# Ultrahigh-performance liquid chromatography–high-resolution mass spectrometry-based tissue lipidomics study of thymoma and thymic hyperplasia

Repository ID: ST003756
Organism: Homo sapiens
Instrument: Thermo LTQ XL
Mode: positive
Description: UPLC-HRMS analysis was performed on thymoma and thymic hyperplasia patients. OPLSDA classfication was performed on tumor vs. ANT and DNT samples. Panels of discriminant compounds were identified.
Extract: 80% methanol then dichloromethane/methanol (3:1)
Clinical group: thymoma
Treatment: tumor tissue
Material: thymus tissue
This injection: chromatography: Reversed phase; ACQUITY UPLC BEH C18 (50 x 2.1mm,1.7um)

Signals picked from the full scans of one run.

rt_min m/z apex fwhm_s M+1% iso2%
9.96 966.333 1.3e4 4 - -
9.96 810.643 1.2e4 17 - -
9.96 407.332 1.2e4 18 - -
9.98 780.591 3.0e4 13 61 -
9.98 200.003 1.3e4 4 - -
9.98 812.512 1.1e4 15 - -
9.99 808.591 2.4e4 10 - -
9.99 813.562 1.8e4 13 - -
10.01 406.329 4.0e4 15 - -
10.01 813.596 2.9e4 13 33 -
10.01 116.143 1.8e4 8 - -
10.01 813.674 1.4e4 24 - -
10.02 813.661 2.7e4 15 - -
10.02 760.634 1.7e4 14 - -
10.04 820.583 4.0e4 13 52 -
10.04 199.994 2.4e4 4 - -
10.04 792.550 2.2e4 30 60 -
10.04 740.560 1.3e4 12 - -
10.04 915.665 1.1e4 18 - -
10.05 888.645 4.0e4 15 53 -
10.05 430.408 3.9e4 18 - -
10.05 812.569 2.2e4 14 - -
10.05 812.527 1.9e4 9 - -
10.07 138.055 4.7e4 37 - -
10.07 873.654 1.7e4 10 - -
10.07 734.606 1.3e4 11 - -
10.08 812.660 4.6e4 10 - -
10.08 760.557 3.9e4 16 - -
10.08 752.527 3.4e4 5 - -
10.08 786.630 2.8e4 8 - -
10.08 550.555 2.2e4 9 47 -
10.08 384.335 1.8e4 6 - -
10.08 850.656 1.7e4 26 - -
10.08 677.530 1.6e4 11 - -
10.08 810.568 1.3e4 9 - -
10.10 848.651 1.1e5 18 - -
10.10 802.621 1.8e4 12 - -
10.10 872.650 1.8e4 13 - -
10.11 812.689 1.9e4 24 - -
10.11 812.705 1.2e4 17 - -
10.13 199.998 2.5e4 6 - -
10.13 676.526 2.4e4 12 - -
10.14 849.654 5.3e4 19 - -
10.14 198.132 4.1e4 20 - -
10.14 772.639 1.7e4 17 - -
10.14 770.525 1.7e4 12 50 -
10.14 770.620 1.3e4 5 - -
10.14 786.555 1.2e4 9 - -
10.16 653.524 1.1e4 10 - -
10.17 801.618 5.4e4 56 - -
10.17 768.586 3.1e4 27 - -
10.17 199.994 3.0e4 11 - -
10.17 760.555 2.4e4 4 - -
10.17 827.661 2.3e4 19 56 -
10.17 629.537 2.0e4 7 - -
10.17 752.458 2.0e4 16 - -
10.19 796.587 5.8e4 9 68 16
10.19 866.652 2.6e4 21 - -
10.19 752.469 2.4e4 14 55 -
10.19 753.519 2.3e4 11 - -
10.19 839.599 2.0e4 15 - -
10.19 772.594 1.8e4 6 - -
10.19 753.505 1.8e4 15 - -
10.19 384.336 1.4e4 14 - -
10.19 838.691 1.3e4 12 - -
10.19 735.549 1.2e4 27 69 -
10.19 338.329 1.1e4 10 - -
10.20 686.571 4.0e4 36 - -
10.20 840.658 2.8e4 8 - -
10.20 630.516 1.6e4 11 - -
10.22 838.674 3.4e4 14 48 -
10.22 746.643 3.0e4 29 44 -
10.22 198.130 2.9e4 4 - -
10.22 786.573 2.1e4 15 36 -
10.22 720.619 1.2e4 17 - -
10.23 132.102 9.8e4 45 - -
10.23 752.636 3.5e4 13 59 -
10.23 752.497 3.4e4 15 - -
10.23 775.543 2.2e4 15 - -
10.23 860.613 1.5e4 25 - -
10.23 188.393 1.2e4 16 - -
10.25 865.649 1.1e5 48 - -
10.25 781.582 2.4e4 13 - -
10.25 799.972 1.5e4 13 - -
10.25 770.623 1.4e4 10 - -
10.26 429.495 1.7e4 10 - -
10.26 712.587 1.3e4 24 - -
10.26 966.362 1.3e4 13 - -
10.26 167.237 1.2e4 10 - -
10.28 770.550 4.5e4 15 - -
10.28 838.663 4.2e4 17 49 -
10.28 774.540 3.9e4 23 - -
10.28 770.608 3.8e4 13 49 -
10.28 746.632 3.6e4 21 - -
10.28 198.134 3.5e4 22 - -
10.28 188.142 2.7e4 16 - -
10.28 687.575 1.6e4 41 - -
10.28 813.664 1.4e4 8 - -
10.29 752.610 5.0e4 15 - -
10.29 838.574 2.7e4 13 47 -
10.29 752.683 1.9e4 10 - -
10.29 752.431 1.7e4 9 52 -
10.29 767.577 1.4e4 15 - -
10.29 753.489 1.4e4 14 - -
10.29 868.525 1.2e4 19 51 -
10.29 842.642 1.2e4 21 - -
10.31 199.996 2.5e4 10 - -
10.31 813.598 1.6e4 5 - -
10.31 723.602 1.5e4 16 - -
10.32 753.534 6.5e4 9 - -
10.32 749.618 4.7e4 7 - -
10.32 838.600 3.6e4 13 - -
10.32 760.554 2.5e4 7 - -
10.32 752.657 2.4e4 18 - -
10.32 752.489 2.1e4 11 72 -
10.32 629.527 2.0e4 26 - -
10.32 812.561 1.9e4 10 - -
10.32 747.579 1.6e4 16 - -
10.32 752.442 1.5e4 12 - -
10.32 630.529 1.4e4 16 - -
10.32 810.568 1.1e4 8 - -
10.34 103.111 4.3e4 28 - -
10.34 747.647 1.2e4 14 - -
10.34 827.634 1.2e4 33 - -
10.34 746.545 1.1e4 11 - -
10.35 753.612 1.7e4 10 - -
10.37 732.555 6.8e4 15 44 33
10.37 798.639 5.3e4 16 - -
10.37 797.646 1.7e4 14 - -
10.37 790.580 1.5e4 9 - -
10.38 356.316 1.1e4 14 - -
10.40 752.531 6.8e4 9 - -
10.40 760.552 2.7e4 15 - -
10.40 812.660 2.0e4 5 - -
10.40 200.001 1.8e4 7 - -
10.41 631.469 5.9e4 13 47 -
10.41 766.573 2.6e4 21 - -
10.41 813.545 1.7e4 64 - -
10.43 615.495 3.4e4 15 46 -
10.43 783.571 3.0e4 16 - -
10.44 752.517 1.8e4 5 - -
10.44 638.573 1.3e4 8 - -
10.46 804.589 2.7e4 21 - -
10.46 228.196 2.2e4 20 - -
10.46 199.997 2.1e4 15 - -
10.46 384.335 1.8e4 16 - -
10.47 820.619 4.4e4 19 59 -
10.47 661.559 4.3e4 26 - -
10.47 799.624 1.3e4 17 - -
10.47 769.576 1.3e4 12 - -
10.49 890.661 3.2e4 26 - -
10.49 358.368 1.6e4 9 - -
10.49 407.332 1.4e4 18 - -
10.50 660.591 1.6e4 10 46 -
10.50 304.300 1.5e4 63 - -
10.50 114.066 1.2e4 53 - -
10.52 657.485 4.4e4 12 - -
10.52 641.510 2.7e4 12 37 -
10.52 734.601 1.6e4 11 - -
10.52 812.652 1.5e4 8 - -
10.52 384.336 1.1e4 40 - -
10.53 767.686 1.3e4 23 53 -
10.53 747.632 1.2e4 13 - -
10.55 752.539 4.2e4 8 - -
10.55 760.564 3.2e4 12 - -
10.55 810.629 1.5e4 29 - -
10.55 786.562 1.5e4 12 - -
10.56 874.667 8.8e4 15 58 16
10.56 406.329 7.9e4 18 - -
10.56 664.587 1.9e4 12 - -
10.56 137.045 1.6e4 32 - -
10.56 658.488 1.5e4 13 - -
10.58 704.560 5.4e4 15 40 -
10.58 386.353 3.6e4 24 - -
10.58 422.302 3.0e4 22 - -
10.58 184.073 2.7e4 17 - -
10.58 734.604 2.3e4 5 47 -
10.58 384.360 1.7e4 23 - -
10.59 384.357 1.7e4 28 - -
10.59 810.579 1.1e4 11 - -
10.61 189.102 3.0e4 24 - -
10.61 770.601 1.9e4 13 - -
10.61 775.568 1.6e4 15 - -
10.62 382.331 2.0e4 23 - -
10.62 103.122 1.2e4 26 - -
10.64 732.591 2.0e4 9 - -
10.64 338.332 1.5e4 12 - -
10.65 746.578 1.1e4 12 - -
10.67 788.574 3.1e4 9 - -
10.67 774.563 2.1e4 24 - -
10.68 789.590 4.9e4 5 - -
10.68 755.581 4.5e4 16 31 -
10.68 812.640 1.2e4 13 - -
10.68 548.539 1.1e4 13 - -
10.70 785.654 1.1e5 14 39 14
10.70 814.612 2.4e4 4 - -
10.70 762.657 2.1e4 4 - -
10.71 796.636 2.7e4 28 - -
10.71 788.382 1.2e4 5 - -
10.71 788.408 1.2e4 9 - -
10.73 780.592 3.8e4 12 56 19
10.73 788.513 2.8e4 13 - -
10.73 762.697 1.7e4 9 - -
10.73 762.498 1.7e4 15 - -
10.73 762.513 1.6e4 15 - -
10.73 800.554 1.4e4 16 51 -
10.74 762.637 7.6e4 18 48 -
10.74 762.650 4.2e4 14 61 -
10.74 762.460 1.2e4 5 - -
10.76 763.568 3.4e4 15 - -
10.76 190.653 2.0e4 16 - -
10.76 763.552 1.6e4 13 - -
10.76 746.563 1.4e4 10 - -
10.77 198.133 4.0e4 14 - -
10.77 752.606 1.8e4 12 - -
10.77 789.752 1.6e4 5 - -
10.77 752.514 1.5e4 5 - -
10.79 766.575 8.4e4 15 42 26
10.79 763.581 4.0e4 16 - -
10.79 788.351 1.4e4 5 - -
10.79 966.419 1.3e4 9 - -
10.79 753.534 1.2e4 10 - -
10.79 1145.938 1.1e4 11 - -
10.79 789.479 1.1e4 8 - -
10.80 762.670 3.1e4 13 52 -
10.80 762.473 1.7e4 13 - -
10.80 205.075 1.1e4 7 - -
10.82 762.565 6.2e4 12 - -
10.82 788.534 4.2e4 30 - -
10.82 762.542 3.6e4 4 - -
10.82 762.688 2.0e4 12 - -
10.82 734.549 1.5e4 19 - -
10.83 788.694 4.7e4 10 60 -
10.83 762.551 3.1e4 19 - -
10.85 788.704 5.2e4 18 42 -
10.85 826.630 2.7e4 18 70 -
10.85 842.589 2.7e4 14 - -
10.85 762.522 2.3e4 14 36 -
10.85 814.594 2.0e4 8 - -
10.85 763.520 1.5e4 12 - -
10.85 966.435 1.3e4 5 - -
10.86 789.589 7.8e4 24 - -
10.86 788.521 4.2e4 24 - -
10.86 273.494 1.8e4 24 - -
10.86 762.706 1.4e4 17 - -
10.88 788.559 6.9e4 21 55 -
10.88 788.408 1.8e4 13 33 -
10.88 788.891 1.2e4 25 - -
10.88 789.411 1.2e4 11 - -
10.89 789.649 1.0e5 22 - -
10.89 200.003 2.8e4 8 - -
10.89 789.508 1.7e4 30 - -
10.89 788.350 1.6e4 19 - -
10.89 780.596 1.6e4 20 - -
10.89 788.286 1.4e4 12 - -
10.89 788.953 1.4e4 19 - -
10.89 818.565 1.3e4 6 - -
10.89 687.574 1.2e4 21 - -
10.89 872.566 1.2e4 33 - -
10.91 788.675 7.4e4 21 64 17
10.91 789.580 6.9e4 11 - -
10.91 198.139 3.6e4 4 - -
10.91 814.669 3.2e4 5 - -
10.91 789.728 2.6e4 13 - -
10.91 789.523 2.1e4 10 - -
10.92 752.540 3.2e4 6 - -
10.92 788.471 2.9e4 19 73 -
10.92 788.463 2.2e4 29 94 -
10.92 789.763 1.6e4 22 - -
10.92 789.471 1.2e4 18 - -
10.94 822.599 4.3e4 13 49 -
10.94 198.136 4.2e4 11 - -
10.94 200.000 3.5e4 25 - -
10.94 197.407 2.1e4 30 - -
10.94 788.910 1.9e4 8 - -
10.94 788.297 1.8e4 15 119 -
10.94 788.253 1.5e4 12 - -
10.94 788.932 1.5e4 8 - -
10.94 788.307 1.4e4 23 149 -
10.94 789.791 1.4e4 5 - -
10.94 197.282 1.3e4 21 - -
10.94 734.547 1.3e4 11 - -
10.94 789.938 1.3e4 8 - -
10.94 789.819 1.2e4 4 - -
10.95 817.639 4.9e4 38 20 -
10.95 197.157 4.2e4 32 - -
10.95 199.998 2.8e4 6 - -
10.95 761.647 2.4e4 6 - -
10.95 788.848 2.2e4 9 56 -
10.95 789.719 2.1e4 30 - -
10.95 827.573 1.9e4 24 - -
10.95 799.989 1.6e4 4 - -
10.95 789.747 1.6e4 20 - -
10.95 1172.958 1.6e4 34 - -
10.95 788.943 1.6e4 12 98 -
10.95 966.450 1.6e4 4 - -
10.95 788.921 1.4e4 16 90 -
10.95 656.532 1.4e4 17 57 -
10.95 788.876 1.4e4 20 73 -
10.95 788.317 1.1e4 19 111 -
10.95 804.574 1.1e4 14 - -
10.97 789.531 2.2e4 22 - -
10.97 830.604 2.2e4 15 61 -
10.97 429.536 2.0e4 5 - -
10.97 655.524 1.9e4 10 - -
10.97 788.205 1.2e4 7 - -
10.98 788.488 2.6e4 26 58 -
10.98 592.566 2.5e4 15 51 -
10.98 788.759 2.4e4 21 52 -
10.98 814.659 2.3e4 55 59 -
10.98 788.815 1.8e4 21 - -
10.98 788.328 1.5e4 19 96 -
10.98 753.585 1.3e4 7 - -
10.98 788.902 1.3e4 17 - -
10.98 789.003 1.2e4 12 127 -
11.00 826.570 3.7e4 28 - -
11.00 788.735 3.0e4 24 60 -
11.00 788.497 2.9e4 27 52 -
11.00 810.619 2.4e4 8 - -
11.00 789.754 1.5e4 19 - -
11.00 789.801 1.2e4 8 - -
11.01 788.684 7.7e4 27 52 -
11.01 788.548 6.6e4 22 56 -
11.01 788.564 6.4e4 14 - -
11.01 789.675 4.9e4 20 - -
11.01 798.608 2.6e4 10 56 -
11.01 762.573 2.5e4 34 - -
11.01 789.779 1.5e4 11 - -
11.01 797.637 1.2e4 4 - -
11.03 200.003 2.5e4 13 - -
11.03 796.546 1.4e4 4 - -
11.03 786.630 1.3e4 23 - -
11.03 788.883 1.3e4 21 - -
11.03 800.000 1.3e4 12 - -
11.03 1171.972 1.2e4 11 - -
11.04 760.618 2.2e4 19 - -
11.04 638.562 1.9e4 21 - -
11.04 788.335 1.6e4 5 - -
11.04 429.545 1.6e4 8 - -
11.04 241.621 1.2e4 8 - -
11.06 734.604 5.7e4 15 - -
11.06 618.581 4.0e4 14 34 -
11.06 788.513 3.4e4 15 - -
11.06 788.364 1.9e4 19 72 -
11.06 767.578 1.5e4 16 - -
11.06 800.106 1.4e4 5 - -
11.06 785.595 1.4e4 11 - -
11.06 200.005 1.3e4 5 - -
11.06 966.470 1.3e4 4 - -
11.06 789.871 1.1e4 12 66 -
11.07 788.984 1.2e4 20 111 -
11.07 789.835 1.2e4 9 - -
11.09 800.641 2.6e4 16 - -
11.09 799.654 1.3e4 9 - -
11.09 413.785 1.1e4 18 - -
11.10 198.132 3.7e4 20 - -
11.10 735.608 2.7e4 14 21 -
11.10 789.565 2.5e4 8 - -
11.10 1171.955 1.5e4 35 - -
11.10 970.718 1.4e4 14 - -
11.10 801.618 1.1e4 18 - -
11.12 788.661 1.1e5 17 - -
11.12 789.574 3.1e4 5 - -
11.12 762.643 1.8e4 8 47 -
11.12 790.665 1.6e4 8 - -
11.13 789.733 1.1e4 7 - -
11.15 641.510 1.6e4 16 46 -
11.15 644.560 1.3e4 15 55 -
11.15 787.658 1.3e4 24 - -
11.16 812.638 1.4e4 25 - -
11.18 785.655 1.0e5 21 - -
11.18 657.485 1.9e4 14 - -
11.19 797.622 4.4e4 36 - -
11.21 760.619 2.1e4 25 - -
11.22 814.598 2.8e4 11 46 -
11.22 384.336 1.8e4 13 - -
11.24 890.661 6.0e4 20 48 -
11.30 338.332 1.4e4 5 - -
11.30 760.566 1.3e4 13 - -
11.33 814.598 1.8e4 26 - -
11.33 814.680 1.1e4 9 - -
11.34 788.477 1.1e4 27 - -
11.39 198.125 2.0e4 5 - -
11.40 384.336 1.2e4 20 - -
11.42 788.539 2.7e4 15 - -
11.44 198.129 2.3e4 5 - -
11.45 792.564 4.2e4 50 - -
11.47 200.003 1.4e4 8 - -
11.50 798.652 1.3e4 4 - -
11.54 788.518 1.5e4 23 41 -
11.54 788.717 1.4e4 19 - -
11.56 720.554 2.0e4 13 37 -
11.56 789.555 1.5e4 13 - -
11.57 788.668 3.8e4 14 - -
11.57 788.689 2.5e4 18 - -
11.57 789.564 1.7e4 17 - -
11.57 199.998 1.6e4 6 - -
11.57 811.689 1.5e4 23 - -
11.57 788.522 1.4e4 23 41 -
11.60 644.597 4.9e4 19 44 -
